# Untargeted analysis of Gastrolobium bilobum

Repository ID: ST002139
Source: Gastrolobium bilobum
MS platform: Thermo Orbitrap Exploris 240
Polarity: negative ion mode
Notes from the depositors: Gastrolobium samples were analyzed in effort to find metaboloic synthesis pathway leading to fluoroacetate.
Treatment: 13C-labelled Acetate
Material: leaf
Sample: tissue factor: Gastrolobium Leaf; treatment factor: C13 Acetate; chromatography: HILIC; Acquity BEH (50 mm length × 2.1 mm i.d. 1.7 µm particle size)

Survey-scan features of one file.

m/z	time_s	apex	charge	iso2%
111.009	82	1.0e5	-	-
265.851	82	8.8e4	-	-
248.080	82	3.2e5	2	-
386.841	82	2.2e5	-	-
224.909	82	1.5e5	-	-
168.887	82	7.3e4	-	-
126.881	82	6.2e4	-	-
359.877	82	5.6e4	-	-
123.902	82	5.5e4	-	-
307.856	82	5.3e4	-	-
268.920	82	5.0e4	-	-
341.085	82	4.9e5	1	14
197.890	82	3.8e5	-	-
172.868	82	2.2e5	-	-
266.919	82	7.3e4	-	-
212.881	82	2.5e5	-	-
239.902	82	2.1e5	-	-
188.888	82	5.6e4	-	-
219.845	82	5.5e4	-	-
232.939	82	2.4e5	-	-
222.910	82	1.4e5	-	-
186.934	82	7.6e4	-	-
386.929	82	6.3e4	-	-
261.025	82	2.2e5	1	-
142.999	82	1.5e5	-	-
267.035	82	1.4e5	-	-
344.979	82	8.4e4	-	-
176.905	82	5.4e4	-	-
154.996	82	5.3e4	-	-
271.005	83	2.0e5	-	-
349.867	83	1.5e5	1	-
249.929	83	1.0e5	-	-
274.950	83	7.3e4	-	-
517.192	83	5.3e4	-	-
321.026	83	1.8e5	-	-
465.153	83	1.4e5	-	-
210.041	83	1.3e5	-	-
441.198	83	1.2e5	-	-
215.937	83	7.3e4	-	-
241.072	83	6.6e4	-	-
52.798	83	5.8e4	-	-
227.937	83	5.6e4	-	-
203.937	83	5.1e4	-	-
240.998	83	1.2e5	-	-
277.937	83	6.0e4	-	-
158.034	83	4.2e5	-	-
337.063	83	1.5e5	-	-
185.926	83	9.4e4	-	-
272.033	83	5.4e4	-	-
173.926	83	4.7e5	-	-
97.004	83	2.4e5	-	-
473.125	83	2.3e5	1	-
202.929	83	1.4e5	-	-
145.931	83	6.5e4	-	-
277.877	83	6.5e4	-	-
323.901	83	6.2e4	-	-
162.893	83	6.1e4	-	-
158.939	83	6.0e4	-	-
174.926	83	5.7e4	-	-
527.044	83	5.2e4	-	-
145.942	83	5.1e4	-	-
261.048	83	5.1e4	-	-
114.031	83	5.3e5	1	-
129.936	83	2.4e5	-	-
281.950	83	2.2e5	-	-
225.897	83	1.8e5	-	-
353.037	83	1.3e5	-	-
271.921	83	1.1e5	-	-
229.874	83	9.5e4	-	-
227.058	83	8.1e4	-	-
257.914	83	7.2e4	-	-
285.909	84	2.7e5	-	-
140.010	84	2.2e5	-	-
415.006	84	8.5e4	-	-
495.107	84	5.3e4	-	-
297.084	84	5.2e4	-	-
207.931	84	5.2e4	-	-
175.061	84	1.1e5	-	-
315.834	84	7.1e4	-	-
57.976	84	5.1e4	-	-
271.030	84	6.0e5	-	-
256.962	84	4.5e5	-	-
248.080	84	2.3e5	2	-
116.929	84	1.8e5	-	-
275.880	84	1.5e5	-	-
321.904	84	8.5e4	-	-
68.996	84	8.0e4	-	-
331.933	84	7.5e4	-	-
297.965	84	7.2e4	-	-
406.125	84	7.0e4	-	-
369.000	84	6.5e4	-	-
225.024	84	5.2e5	1	-
302.967	84	2.7e5	-	-
382.128	84	7.4e4	-	-
134.047	84	5.1e4	-	-
132.868	84	5.2e5	-	-
353.054	84	7.9e4	-	-
224.084	84	6.6e4	-	-
221.029	84	5.3e4	-	-
336.859	84	2.4e5	-	-
351.057	84	1.9e5	-	-
370.954	84	1.0e5	-	-
254.935	84	8.6e4	-	-
436.988	84	6.4e4	-	-
227.060	84	5.9e4	-	-
256.933	84	5.6e4	-	-
549.202	84	5.6e4	-	-
324.073	85	5.6e4	-	-
341.835	85	1.5e5	-	-
335.891	85	1.3e5	-	-
307.856	85	6.5e4	-	-
337.843	85	5.5e4	-	-
451.138	85	4.8e5	1	29
339.838	85	3.8e5	-	-
207.919	85	1.7e5	-	-
529.154	85	1.3e5	-	-
51.241	85	7.1e4	-	-
248.887	85	5.9e4	-	-
165.077	85	2.0e5	-	-
228.073	85	1.5e5	-	-
279.070	85	9.4e4	-	-
429.177	85	7.4e4	-	-
325.862	85	6.8e4	-	-
287.078	85	5.7e4	-	-
144.943	85	5.6e4	-	-
153.900	85	5.4e4	-	-
180.900	85	3.3e5	-	-
236.005	85	3.2e5	-	-
201.054	85	2.5e5	-	-
211.082	85	2.1e5	-	-
350.073	85	1.1e5	-	-
338.859	85	7.2e4	-	-
378.810	85	5.8e4	-	-
251.020	85	5.3e4	-	-
178.815	85	5.3e4	-	-
197.890	85	3.3e5	-	-
158.847	85	1.4e5	-	-
182.897	85	1.1e5	-	-
199.887	85	1.0e5	-	-
203.051	85	8.9e4	-	-
224.803	85	7.5e4	-	-
366.857	85	5.6e4	-	-
456.172	85	5.4e4	-	-
314.109	86	2.0e5	-	-
297.119	86	1.6e5	-	-
155.874	86	1.6e5	-	-
241.899	86	9.8e4	-	-
224.909	86	8.8e4	-	-
68.996	86	8.6e4	-	-
143.865	86	8.5e4	-	-
306.058	86	7.7e4	-	-
226.801	86	6.0e4	-	-
364.872	86	5.5e4	-	-
141.868	86	1.6e5	-	-
340.837	86	1.5e5	-	-
287.090	86	1.3e5	-	-
157.872	86	1.0e5	-	-
126.881	86	1.0e5	-	-
439.182	86	7.9e4	-	-
186.898	86	6.6e4	-	-
191.855	86	3.3e5	-	-
216.877	86	2.6e5	-	-
185.866	86	2.3e5	-	-
245.984	86	1.4e5	-	-
326.830	86	8.8e4	-	-
172.830	86	8.1e4	-	-
326.903	86	6.9e4	-	-
482.789	86	6.5e4	-	-
384.846	86	6.1e4	-	-
267.848	86	5.8e4	-	-
386.841	86	3.3e5	1	18
146.966	86	2.6e5	-	-
172.868	86	2.6e5	-	-
258.916	86	2.1e5	-	-
170.833	86	1.4e5	-	-
170.871	86	4.4e5	-	-
421.165	86	1.2e5	-	-
376.812	86	9.5e4	-	-
166.833	86	8.9e4	-	-
168.836	86	7.8e4	-	-
404.846	86	7.2e4	-	-
174.865	86	5.9e4	-	-
191.932	86	5.8e4	-	-
159.879	86	5.4e4	-	-
486.766	86	5.1e4	-	-
93.008	86	4.6e5	-	-
136.910	86	9.1e4	-	-
128.878	86	6.6e4	-	-
408.823	87	7.4e4	-	-
335.077	87	8.8e4	-	-
451.219	87	5.2e4	-	-
253.031	87	7.8e4	-	-
263.067	87	1.3e5	-	-
69.241	87	1.2e5	-	-
691.149	87	7.4e4	-	-
456.172	87	8.2e4	-	-
179.038	87	5.7e4	-	-
171.066	88	3.2e5	1	-
69.241	88	2.0e5	-	-
355.125	88	2.3e5	1	-
